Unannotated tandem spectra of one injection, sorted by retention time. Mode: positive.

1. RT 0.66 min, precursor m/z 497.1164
130.0493 | 11; 136.0612 | 100; 137.0628 | 8; 142.0869 | 7; 175.0524 | 8; 177.0328 | 17; 293.0971 | 11; 348.0684 | 14; 428.0372 | 10; 437.1505 | 16

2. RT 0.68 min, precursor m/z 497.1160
130.0494 | 9; 136.0614 | 100; 137.0625 | 10; 177.0316 | 18; 261.1273 | 12; 293.0963 | 8; 335.0806 | 5; 348.0707 | 15; 428.0385 | 7; 437.1530 | 14

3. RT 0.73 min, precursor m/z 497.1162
130.0492 | 8; 136.0611 | 100; 137.0628 | 9; 177.0324 | 15; 261.1279 | 8; 293.0977 | 13; 348.0699 | 16; 428.0372 | 8; 437.1507 | 18; 438.1549 | 5

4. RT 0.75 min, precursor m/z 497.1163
130.0480 | 8; 136.0614 | 100; 137.0637 | 7; 177.0335 | 14; 184.0967 | 5; 231.0431 | 7; 261.1273 | 8; 293.0979 | 10; 348.0697 | 11; 437.1537 | 14

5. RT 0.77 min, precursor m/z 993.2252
177.0306 | 11; 250.0918 | 13; 348.0703 | 12; 437.1507 | 23; 464.1256 | 33; 566.1956 | 100; 567.1982 | 31; 568.1924 | 13; 646.1636 | 20; 993.2248 | 31

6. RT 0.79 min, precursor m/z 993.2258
159.0576 | 13; 306.0779 | 9; 348.0677 | 15; 437.1543 | 20; 464.1256 | 42; 566.1926 | 100; 567.1970 | 25; 568.1972 | 20; 646.1648 | 19; 993.2239 | 40

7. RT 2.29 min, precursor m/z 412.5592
129.1022 | 4; 136.0610 | 100; 136.9310 | 5; 137.0592 | 4; 154.9432 | 4; 162.0404 | 31; 281.0975 | 15; 317.0571 | 4; 335.0627 | 4; 397.0192 | 6

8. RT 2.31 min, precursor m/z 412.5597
136.0611 | 100; 137.0635 | 13; 162.0412 | 24; 281.1009 | 12; 335.0657 | 8; 379.0085 | 4; 397.0225 | 10

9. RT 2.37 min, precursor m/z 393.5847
136.0613 | 100; 137.0605 | 5; 172.0887 | 5; 178.0732 | 4; 216.0768 | 5; 229.0847 | 4; 232.0831 | 6; 243.0870 | 19; 341.1240 | 14; 359.1359 | 8

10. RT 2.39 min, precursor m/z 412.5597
136.0610 | 100; 136.9303 | 6; 137.0583 | 5; 154.9415 | 7; 172.9499 | 5; 317.0548 | 6; 335.0654 | 12; 359.0647 | 8; 379.0119 | 4; 397.0228 | 12

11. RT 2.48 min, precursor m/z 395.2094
110.0704 | 10; 119.0331 | 6; 129.1014 | 32; 136.0612 | 100; 172.0888 | 7; 178.0745 | 6; 232.0813 | 7; 243.0849 | 20; 341.1229 | 11; 359.1353 | 8

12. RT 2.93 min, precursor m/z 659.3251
70.0665 | 4; 133.0595 | 5; 136.0741 | 9; 213.0865 | 10; 230.1127 | 100; 231.1150 | 12; 259.1034 | 6; 388.1464 | 9; 398.2029 | 6; 459.1844 | 11

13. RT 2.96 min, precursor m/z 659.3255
70.0657 | 8; 133.0590 | 7; 136.0747 | 13; 213.0862 | 13; 230.1126 | 100; 231.1162 | 15; 256.0929 | 7; 259.1039 | 8; 388.1461 | 11; 459.1826 | 14

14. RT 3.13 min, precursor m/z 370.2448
70.0663 | 12; 86.0977 | 19; 130.0498 | 52; 147.0789 | 18; 183.1475 | 12; 185.1030 | 19; 211.1433 | 15; 253.1657 | 100; 270.1934 | 26; 282.1564 | 19

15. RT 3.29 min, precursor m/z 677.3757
70.0664 | 9; 120.0790 | 9; 129.1007 | 9; 175.1157 | 15; 211.1428 | 20; 373.1371 | 13; 379.2273 | 11; 504.2849 | 13; 565.3353 | 15; 677.3776 | 100

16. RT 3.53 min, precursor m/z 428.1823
70.0649 | 5; 110.0745 | 5; 175.0846 | 5; 245.0689 | 5; 263.0828 | 8; 410.1690 | 15; 428.1808 | 100

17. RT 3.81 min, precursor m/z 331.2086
109.0999 | 15; 135.1160 | 5; 149.0585 | 5; 329.1962 | 12; 331.2087 | 100

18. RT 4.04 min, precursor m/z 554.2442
126.0193 | 1; 500.2142 | 2; 518.2214 | 4; 519.2265 | 2; 536.2348 | 30; 537.2360 | 8; 538.2348 | 4; 554.2444 | 100

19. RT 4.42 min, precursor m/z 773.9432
319.2443 | 7; 337.2516 | 21; 338.2573 | 9; 462.2664 | 100; 463.2683 | 29; 464.2687 | 9; 480.2748 | 25; 481.2785 | 6; 498.2862 | 10; 554.2450 | 7

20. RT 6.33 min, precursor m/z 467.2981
419.1634 | 4; 437.1822 | 5; 465.2824 | 28; 467.2991 | 100

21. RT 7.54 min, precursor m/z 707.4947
89.0603 | 1; 133.0818 | 1; 177.1106 | 1; 425.2128 | 1; 425.2865 | 4; 426.2902 | 1; 504.3099 | 1; 505.2990 | 1; 704.5429 | 1; 707.4919 | 100

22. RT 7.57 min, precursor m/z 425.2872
239.0446 | 4; 281.1360 | 4; 311.2921 | 4; 321.2071 | 4; 337.2046 | 4; 339.2203 | 10; 355.2122 | 10; 357.2267 | 5; 365.1963 | 6; 425.2879 | 100

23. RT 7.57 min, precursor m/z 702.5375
89.0606 | 26; 133.0860 | 95; 134.0893 | 9; 177.1115 | 36; 221.1369 | 10; 385.2985 | 10; 425.2879 | 100; 426.2904 | 21; 503.3059 | 26; 702.5310 | 11

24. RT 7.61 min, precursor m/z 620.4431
331.9528 | 10; 393.9698 | 19; 413.9767 | 14; 415.9745 | 12; 455.9877 | 16; 475.9918 | 22; 477.9899 | 35; 540.0061 | 100; 558.0173 | 40; 620.4428 | 56

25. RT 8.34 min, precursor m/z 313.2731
81.0713 | 41; 119.0845 | 38; 141.1280 | 100; 175.1477 | 38

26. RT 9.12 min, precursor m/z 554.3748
144.0809 | 5; 550.6302 | 4; 551.3281 | 14; 551.6330 | 50; 552.3267 | 9; 552.6385 | 11; 554.3728 | 100

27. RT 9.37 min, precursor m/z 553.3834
282.2867 | 3; 298.3471 | 5; 550.6298 | 100; 551.6324 | 46; 553.3805 | 39

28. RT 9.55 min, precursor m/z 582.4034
558.0284 | 6; 582.4022 | 100

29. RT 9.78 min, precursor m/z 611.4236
611.4241 | 100; 611.9229 | 79

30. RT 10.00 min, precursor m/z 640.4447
639.4362 | 4; 640.4442 | 100

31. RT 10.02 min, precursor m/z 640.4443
639.4247 | 5; 640.3423 | 5; 640.4448 | 100

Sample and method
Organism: Mus musculus
Instrument: impact
Method: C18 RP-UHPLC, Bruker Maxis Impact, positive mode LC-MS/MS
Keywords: GNPS, Metabolomics, mus musculus
